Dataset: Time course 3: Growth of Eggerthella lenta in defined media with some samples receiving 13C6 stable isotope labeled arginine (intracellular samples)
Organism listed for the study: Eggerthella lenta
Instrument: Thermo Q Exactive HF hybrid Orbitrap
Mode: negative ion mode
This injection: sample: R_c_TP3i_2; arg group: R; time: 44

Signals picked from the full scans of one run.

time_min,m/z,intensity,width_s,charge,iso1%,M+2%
8.95,160.8421,1.9e4,34,-,-,-
8.96,140.9175,1.6e4,8,-,-,-
8.97,328.9041,1.9e4,32,-,-,-
8.97,245.8951,1.8e4,26,-,-,-
8.97,182.8967,1.4e4,33,-,-,-
8.97,128.0623,1.3e4,15,-,-,-
8.97,232.8539,1.2e4,33,-,-,-
8.98,326.9036,5.8e4,33,-,-,-
8.98,255.8224,4.4e4,34,-,-,-
8.98,102.9320,2.8e4,20,-,-,-
8.98,285.9088,2.7e4,34,-,-,-
8.98,100.9531,1.7e4,18,-,-,-
8.98,408.8238,1.5e4,32,-,-,-
8.98,343.8939,1.4e4,20,-,-,-
8.98,115.9139,1.3e4,5,-,-,-
8.98,333.9386,1.3e4,28,-,-,-
9.00,207.9188,5.0e4,34,-,-,-
9.00,115.8981,3.6e4,5,-,-,-
9.00,316.9481,2.8e4,32,-,-,-
9.00,148.9702,2.6e4,61,-,-,-
9.00,121.9441,2.6e4,37,-,-,-
9.01,90.9880,4.6e4,11,-,-,-
9.02,112.9641,1.6e4,11,-,-,-
9.02,396.8918,1.4e4,16,-,-,-
9.03,102.0197,1.1e5,17,-,-,-
9.03,90.9337,2.5e4,40,-,-,-
9.03,91.0003,2.0e4,25,-,-,-
9.06,115.9440,3.8e4,5,-,-,-
9.06,61.9974,2.4e4,5,-,-,-
9.06,146.9995,2.3e4,12,-,-,-
9.06,113.0081,1.7e4,11,-,-,-
9.07,113.9263,1.2e5,10,-,-,-
9.07,214.1312,2.5e4,4,-,-,-
9.08,257.8194,4.0e4,34,-,-,-
9.10,132.8679,7.5e4,11,-,-,-
9.10,116.9059,2.0e4,11,-,-,-
9.10,115.9156,1.6e4,12,-,-,-
9.11,146.9722,1.4e4,13,-,-,-
9.11,146.9967,1.3e4,3,-,-,-
9.12,192.9289,6.4e4,36,-,-,-
9.12,115.8981,3.7e4,8,-,-,-
9.12,115.9242,3.2e4,8,-,-,-
9.12,146.9332,2.5e4,7,-,-,-
9.12,167.8368,2.3e4,28,-,-,-
9.12,146.9693,2.2e4,4,-,-,-
9.12,144.8915,1.8e4,9,-,-,-
9.12,472.8347,1.1e4,31,-,-,-
9.14,400.8571,1.4e4,12,-,-,-
9.14,191.9323,1.3e4,13,-,-,-
9.14,146.9731,1.3e4,6,-,-,-
9.14,194.8558,1.2e4,23,-,-,-
9.16,322.9142,1.6e4,18,-,-,-
9.17,115.9444,3.1e4,9,-,-,-
9.17,113.0087,1.5e4,7,-,-,-
9.17,144.9567,1.4e4,8,-,-,-
9.19,115.8987,2.9e4,4,-,-,-
9.19,254.9267,2.8e4,24,-,-,-
9.19,332.8696,2.6e4,18,-,-,-
9.19,61.9976,2.5e4,9,-,-,-
9.19,281.8724,1.9e4,21,-,-,-
9.19,189.9318,1.2e4,35,-,-,-
9.20,181.9473,8.5e4,14,-,-,-
9.20,232.9445,5.4e4,15,-,-,-
9.20,264.8822,4.3e4,20,-,-,-
9.20,154.9284,2.4e4,16,-,-,-
9.20,236.8876,1.6e4,12,-,-,-
9.20,334.8700,1.5e4,3,-,-,-
9.20,305.8853,1.2e4,9,-,-,-
9.21,78.9590,1.5e5,4,-,-,-
9.21,316.8538,5.6e4,4,-,-,-
9.21,284.9160,5.3e4,3,-,-,-
9.21,153.8686,4.2e4,34,-,-,-
9.21,155.8657,2.7e4,19,-,-,-
9.21,242.8999,2.3e4,6,-,-,-
9.21,301.9064,1.7e4,4,-,-,-
9.21,266.8824,1.5e4,15,-,-,-
9.21,91.0088,1.4e4,6,-,-,-
9.23,216.8539,1.1e5,4,-,-,-
9.23,161.9137,9.6e4,4,-,-,-
9.23,336.8878,7.1e4,4,-,-,-
9.23,179.8922,4.6e4,4,-,-,-
9.23,152.0023,3.7e4,4,-,-,-
9.23,217.8541,2.5e4,4,-,-,-
9.23,185.9475,2.3e4,4,-,-,-
9.23,132.9463,2.0e4,6,-,-,-
9.23,135.0300,1.7e4,5,-,-,-
9.23,189.9405,1.6e4,4,-,-,-
9.24,229.9374,1.4e5,4,-,-,-
9.24,210.9626,9.6e4,4,-,-,-
9.24,233.9302,7.6e4,4,-,-,-
9.24,630.8193,7.1e4,11,-,-,-
9.24,434.8646,7.0e4,4,-,-,-
9.24,346.8429,6.4e4,11,-,-,-
9.24,564.7793,5.4e4,11,-,-,-
9.24,188.9418,5.3e4,4,-,-,-
9.24,390.8711,4.7e4,4,-,-,-
9.24,198.9179,4.0e4,4,-,-,-
9.24,414.8311,3.5e4,4,-,-,-
9.24,337.8234,3.4e4,4,-,-,-
9.24,238.8979,3.2e4,6,-,-,-
9.24,186.9340,3.1e4,5,-,-,-
9.24,662.7560,3.0e4,4,-,-,-
9.24,586.8087,2.6e4,10,-,-,-
9.24,466.8019,2.5e4,11,-,-,-
9.24,354.8385,2.2e4,10,-,-,-
9.24,298.8190,2.1e4,3,-,-,-
9.24,88.9881,2.1e4,12,-,-,-
9.24,646.7886,2.1e4,3,-,-,-
9.24,348.8434,1.9e4,11,-,-,-
9.24,652.8005,1.8e4,4,-,-,-
9.24,695.7764,1.7e4,9,-,-,-
9.24,157.9314,1.7e4,3,-,-,-
9.25,194.9371,1.5e5,4,-,-,-
9.25,130.0510,1.5e5,20,-,-,-
9.25,444.8200,1.4e5,11,-,-,-
9.25,335.8748,9.0e4,10,-,-,-
9.25,259.8585,8.2e4,11,-,-,-
9.25,196.9433,5.4e4,6,-,-,-
9.25,254.9135,4.0e4,10,-,-,-
9.25,334.8801,3.5e4,10,-,-,-
9.25,455.8131,3.0e4,10,-,-,-
9.25,668.8166,2.8e4,10,-,-,-
9.25,267.0116,1.9e4,3,-,-,-
9.25,156.0303,1.8e4,4,-,-,-
9.25,283.9033,1.6e4,10,-,-,-
9.25,158.0459,1.4e4,7,-,-,-
9.26,194.8960,1.3e5,11,-,-,-
9.26,293.0115,4.9e4,5,-,-,-
9.26,196.9053,3.9e4,10,-,-,-
9.26,639.7663,2.8e4,9,-,-,-
9.26,642.7753,2.0e4,9,-,-,-
9.26,62.9640,1.4e4,9,-,-,-
9.26,241.8922,1.3e4,7,-,-,-
9.27,158.9254,6.6e4,10,-,-,-
9.27,178.9402,5.8e4,10,-,-,-
9.27,414.8462,4.5e4,8,-,-,-
9.27,684.8319,4.3e4,5,-,-,-
9.27,374.8384,3.5e4,8,-,-,-
9.27,156.0126,2.2e4,13,-,-,-
9.27,640.7742,2.1e4,10,-,-,-
9.27,80.9633,2.1e4,8,-,-,-
9.27,293.1763,1.8e4,15,-,-,-
9.27,165.0750,1.4e4,20,-,-,-
9.27,391.8720,1.3e4,5,-,-,-
9.30,198.8934,1.6e5,10,-,-,-
9.30,512.8234,1.2e5,8,-,-,-
9.30,73.2327,4.7e4,10,-,-,-
9.30,212.1336,1.6e4,11,-,-,-
9.30,128.0375,1.1e4,7,-,-,-
9.31,608.8372,1.1e5,10,-,-,-
9.31,586.8549,1.0e5,8,-,-,-
9.31,542.7971,8.7e4,10,-,-,-
9.31,610.8008,6.6e4,8,-,-,-
9.31,706.8143,6.1e4,8,-,-,-
9.31,73.2313,6.1e4,10,-,-,-
9.31,392.9050,4.8e4,8,-,-,-
9.31,357.8357,4.8e4,10,-,-,-
9.31,176.8935,3.1e4,10,-,-,-
9.31,717.8048,2.4e4,8,-,-,-
9.31,608.9203,2.3e4,5,-,-,-
9.31,496.8635,2.1e4,8,-,-,-
9.31,490.8820,1.9e4,8,-,-,-
9.32,90.9878,5.6e4,12,-,-,-
9.32,508.9948,5.2e4,6,-,-,-
9.32,97.2392,2.0e4,8,-,-,-
9.32,180.8828,2.0e4,9,-,-,-
9.32,96.7012,1.9e4,8,-,-,-
9.33,544.7978,2.8e4,10,-,-,-
9.33,98.9491,1.9e4,13,-,-,-
9.33,398.8864,1.7e4,8,-,-,-
9.33,97.7257,1.5e4,9,-,-,-
9.33,314.8954,1.4e4,11,-,-,-
9.33,123.0088,1.4e4,20,-,-,-
9.34,96.9667,1.3e5,4,-,-,-
9.34,96.9662,8.9e4,8,-,-,-
9.34,297.8203,4.9e4,7,-,-,-
9.34,446.8207,3.9e4,10,-,-,-
9.34,292.9086,3.5e4,9,-,-,-
9.34,98.9560,3.3e4,10,-,-,-
9.34,804.7910,2.7e4,9,-,-,-
9.34,172.0980,2.4e4,48,-,-,-
9.34,826.7733,2.4e4,9,-,-,-
9.34,635.7972,2.3e4,9,-,-,-
9.34,376.7870,2.1e4,8,-,-,-
9.34,428.8570,1.7e4,10,-,-,-
9.34,442.8249,1.2e4,6,-,-,-
9.34,191.0198,1.2e4,5,-,-,-
9.34,101.0244,1.2e4,53,-,-,-
9.35,116.0717,1.3e5,49,-,-,-
9.35,387.8465,7.5e4,10,-,-,-
9.35,179.8845,5.6e4,10,-,-,-
9.35,276.8519,5.2e4,10,-,-,-
9.35,392.8493,4.6e4,10,-,-,-
9.35,176.8902,4.5e4,4,-,-,-
9.35,292.8279,4.2e4,4,-,-,-
9.35,176.9778,3.3e4,10,-,-,-
9.35,292.8774,2.0e4,10,-,-,-
9.35,117.0557,1.7e4,10,-,-,-
9.35,235.9033,1.7e4,10,-,-,-
9.35,212.1305,1.7e4,13,-,-,-
9.35,448.8159,1.7e4,10,-,-,-
9.35,139.9750,1.5e4,3,-,-,-
9.35,657.8258,1.4e4,3,-,-,-
9.35,214.8594,1.2e4,6,-,-,-
9.35,336.8764,1.2e4,4,-,-,-
9.36,532.8419,7.5e4,11,-,-,-
9.36,728.7962,5.1e4,10,-,-,-
9.36,243.8636,4.8e4,10,-,-,-
9.36,294.8258,2.4e4,7,-,-,-
9.36,414.8870,2.4e4,10,-,-,-
9.36,619.8277,2.3e4,10,-,-,-
9.36,231.9941,2.0e4,5,-,-,-
9.36,646.7891,1.5e4,5,-,-,-
9.36,258.0808,1.3e4,57,-,-,-
9.36,138.9707,1.3e4,10,-,-,-
9.36,566.7805,1.2e4,4,-,-,-
9.38,289.8692,7.0e4,10,-,-,-
9.38,249.9426,1.6e4,7,-,-,-
9.38,159.0664,1.1e4,6,-,-,-
9.39,96.9524,1.6e5,4,-,-,-
9.39,102.0197,1.4e5,34,-,-,-
9.39,73.0295,3.5e4,51,-,-,-
9.39,439.8180,2.5e4,10,-,-,-
9.39,316.8537,1.9e4,6,-,-,-
9.39,142.9442,1.3e4,7,-,-,-
9.39,251.8772,1.2e4,4,-,-,-
9.39,284.9161,1.1e4,6,-,-,-
9.40,229.9373,1.2e5,6,-,-,-
9.40,233.9358,4.8e4,8,-,-,-
9.40,188.9417,4.8e4,6,-,-,-
9.40,248.9221,2.9e4,3,-,-,-
9.40,134.8653,2.1e4,5,-,-,-
9.40,189.9403,1.7e4,4,-,-,-
9.41,369.0583,1.6e5,2,-,-,-
9.41,391.0406,4.3e4,4,-,-,-
9.41,118.9269,4.1e4,3,-,-,-
9.41,141.0306,2.2e4,23,-,-,-
9.41,103.0401,1.5e4,6,-,-,-
9.41,128.0717,1.3e4,16,-,-,-
9.41,116.0582,1.3e4,29,-,-,-
9.42,135.0299,5.1e4,12,-,-,-
9.42,319.0349,2.6e4,7,-,-,-
9.42,155.0592,2.3e4,3,-,-,-
9.42,641.2882,1.9e4,6,-,-,-
9.44,241.0920,1.4e5,10,-,-,-
9.44,132.0797,5.5e4,3,-,-,-
9.44,132.9234,3.4e4,3,-,-,-
9.44,173.7482,2.6e4,5,-,-,-
9.44,85.0044,2.2e4,6,-,-,-
9.44,188.8878,1.9e4,10,-,-,-
9.44,112.0880,1.9e4,4,-,-,-
9.44,178.0510,1.9e4,34,-,-,-
9.44,128.0087,1.7e4,23,-,-,-
9.44,120.0203,1.3e4,15,-,-,-
9.45,695.4408,1.7e5,3,1,23,-
9.45,111.0200,1.6e5,35,-,-,-
9.45,179.1246,6.8e4,3,-,-,-
9.45,584.3245,6.2e4,5,-,-,-
9.45,134.0473,6.1e4,139,-,-,-
9.45,410.2123,5.2e4,5,-,-,-
9.45,159.0857,4.7e4,25,-,-,-
9.45,114.0560,4.1e4,7,-,-,-
9.45,209.0814,2.8e4,4,-,-,-
9.45,557.3054,2.7e4,5,-,-,-
9.45,86.8061,2.5e4,3,-,-,-
9.45,193.0702,2.2e4,28,-,-,-
9.45,123.0088,2.2e4,5,-,-,-
9.45,71.0138,2.1e4,3,-,-,-
9.45,128.0616,2.1e4,15,-,-,-
9.45,63.0380,2.1e4,3,-,-,-
9.45,273.0297,1.9e4,5,-,-,-
9.46,91.0194,5.9e4,17,-,-,-
9.46,741.4473,1.9e4,4,-,-,-
9.46,165.0201,1.7e4,11,-,-,-
9.47,236.1002,8.2e4,5,-,-,-
9.47,165.0404,3.7e4,8,-,-,-
9.47,793.4180,3.0e4,5,-,-,-
9.47,129.9364,2.9e4,6,-,-,-
9.47,116.0120,1.4e4,27,-,-,-
9.48,173.9263,1.1e5,8,-,-,-
9.48,620.3083,8.2e4,6,-,-,-
9.48,369.1983,5.2e4,7,-,-,-
9.48,119.0350,4.1e4,143,-,-,-
9.48,242.0955,1.4e4,10,-,-,-
9.49,717.2832,4.8e4,7,-,-,-
9.49,90.9881,4.7e4,5,-,-,-
9.49,132.0302,3.5e4,6,-,-,-
9.49,467.1752,3.3e4,8,-,-,-
9.49,212.0176,1.5e4,24,-,-,-
9.50,371.0066,2.2e4,9,-,-,-
9.50,815.2606,2.1e4,3,-,-,-
9.50,739.2650,1.7e4,4,-,-,-
9.50,513.1807,1.3e4,3,-,-,-
9.50,299.0961,1.2e4,4,-,-,-
9.52,293.0636,1.0e5,7,-,-,-
9.52,641.1478,7.2e4,4,1,17,-
9.52,565.1529,4.8e4,4,-,-,-
9.52,118.9269,4.6e4,41,-,-,-
9.52,96.9734,3.5e4,11,-,-,-
9.52,252.0393,3.1e4,5,-,-,-
9.52,334.0774,2.8e4,5,-,-,-
9.52,100.9521,1.4e4,22,-,-,-
9.52,105.9894,1.2e4,19,-,-,-
9.53,369.0585,1.6e5,7,1,6,-
9.53,114.9341,7.6e4,54,-,-,-
9.53,171.9106,2.7e4,6,-,-,-
9.53,663.1301,2.5e4,5,-,-,-
9.53,739.1257,2.3e4,4,-,-,-
9.53,133.0143,2.1e4,11,-,-,-
9.53,761.1065,1.7e4,4,-,-,-
9.53,422.9779,1.5e4,8,-,-,-
9.53,142.9443,1.4e4,11,-,-,-
9.53,96.9756,1.3e4,8,-,-,-
9.53,164.0354,1.2e4,15,-,-,-
9.54,467.0355,1.5e5,7,1,6,-
9.54,96.9660,3.1e4,11,-,-,-
9.54,132.9463,3.1e4,4,-,-,-
9.54,413.0225,1.5e4,9,-,-,-
9.54,145.0982,1.3e4,4,-,-,-
9.54,156.0303,1.3e4,8,-,-,-
9.54,243.0753,1.2e4,4,-,-,-
9.55,391.0408,7.7e4,10,1,20,-
9.55,489.0177,5.6e4,8,-,-,-
9.55,565.0129,5.4e4,6,-,-,-
9.55,188.9417,5.1e4,10,1,21,-
9.55,185.9475,2.6e4,11,-,-,-
9.55,116.9526,2.2e4,4,-,-,-
9.55,157.9313,2.0e4,10,-,-,-
9.55,88.9881,1.9e4,9,-,-,-
9.55,189.9404,1.7e4,9,-,-,-
9.55,115.9446,1.6e4,7,-,-,-
9.55,361.0510,1.6e4,7,-,-,-
9.55,191.0198,1.4e4,10,-,-,-
9.55,134.9434,1.4e4,10,-,-,-
9.55,186.1137,1.1e4,27,-,-,-
9.55,662.9902,1.1e4,7,-,-,-
9.56,229.9373,1.4e5,11,1,9,15
9.56,186.9341,3.9e4,9,-,-,-
9.56,586.9950,3.4e4,8,-,-,-
9.56,684.9716,2.1e4,6,-,-,-
9.56,510.9995,1.8e4,8,-,-,-
9.56,363.8765,1.4e4,12,-,-,-
9.56,520.9546,1.2e4,7,-,-,-
9.56,100.9147,1.1e4,24,-,-,-
9.57,134.8946,6.9e4,5,-,-,-
9.57,196.9509,1.9e4,8,-,-,-
9.57,706.9538,1.5e4,5,-,-,-
9.57,249.9424,1.2e4,11,-,-,-
9.57,204.9321,1.1e4,11,-,-,-
9.59,233.9301,7.5e4,10,-,-,-
9.59,608.9770,1.4e4,7,-,-,-
9.59,188.9461,1.2e4,8,-,-,-
9.60,210.9626,6.1e4,7,-,-,-
9.60,198.9178,3.6e4,21,-,-,-
9.60,132.9463,3.3e4,10,-,-,-
9.60,231.8643,2.9e4,7,-,-,-
9.60,532.8421,2.0e4,21,-,-,-
9.61,96.9603,1.1e5,3,-,-,-
9.61,197.8951,1.1e5,11,1,11,-
9.61,412.8829,1.0e5,19,-,-,-
9.61,178.8844,7.9e4,11,-,-,-
9.61,444.8203,2.5e4,19,-,-,-
9.61,542.7973,1.3e4,7,-,-,-
9.63,248.9220,1.1e5,31,-,-,-
9.63,237.8978,7.2e4,7,-,-,-
9.63,336.8877,6.3e4,21,-,-,-
9.63,362.8758,5.4e4,10,-,-,-
9.63,179.8922,4.8e4,20,-,-,-
9.63,294.8716,4.5e4,21,-,-,-
9.63,132.8679,4.3e4,21,-,-,-
9.63,434.8650,3.6e4,21,-,-,-
9.63,346.8430,3.1e4,21,-,-,-
9.63,116.9514,2.6e4,16,-,-,-
9.63,215.8690,2.3e4,6,-,-,-
9.63,259.8587,2.2e4,11,-,-,-
9.63,390.9010,2.2e4,8,-,-,-
9.63,90.9993,2.0e4,9,-,-,-
9.63,510.8595,1.9e4,7,-,-,-
9.63,63.9926,1.6e4,23,-,-,-
9.63,212.1319,1.6e4,39,-,-,-
9.63,254.9135,1.6e4,10,-,-,-
9.63,194.9960,1.5e4,8,-,-,-
9.63,564.7788,1.4e4,6,-,-,-
9.63,352.9037,1.3e4,6,-,-,-
9.63,630.8187,1.2e4,17,-,-,-
9.63,554.8240,1.2e4,6,-,-,-
9.63,217.8660,1.2e4,10,-,-,-
9.63,194.8953,1.2e4,10,-,-,-
9.63,144.9551,1.2e4,24,-,-,-
9.64,130.0510,1.5e5,11,-,-,-
9.64,195.9059,2.3e4,17,-,-,-
9.64,174.9470,1.9e4,13,-,-,-
9.64,68.0142,1.7e4,21,-,-,-
9.64,98.9491,1.6e4,25,-,-,-
9.64,117.9250,1.4e4,14,-,-,-
9.64,588.7616,1.2e4,13,-,-,-
9.66,298.8673,2.0e4,13,-,-,-
9.68,350.8389,1.4e4,12,-,-,-
9.69,146.9236,1.1e5,13,-,-,-
9.69,198.8947,7.3e4,15,-,-,-
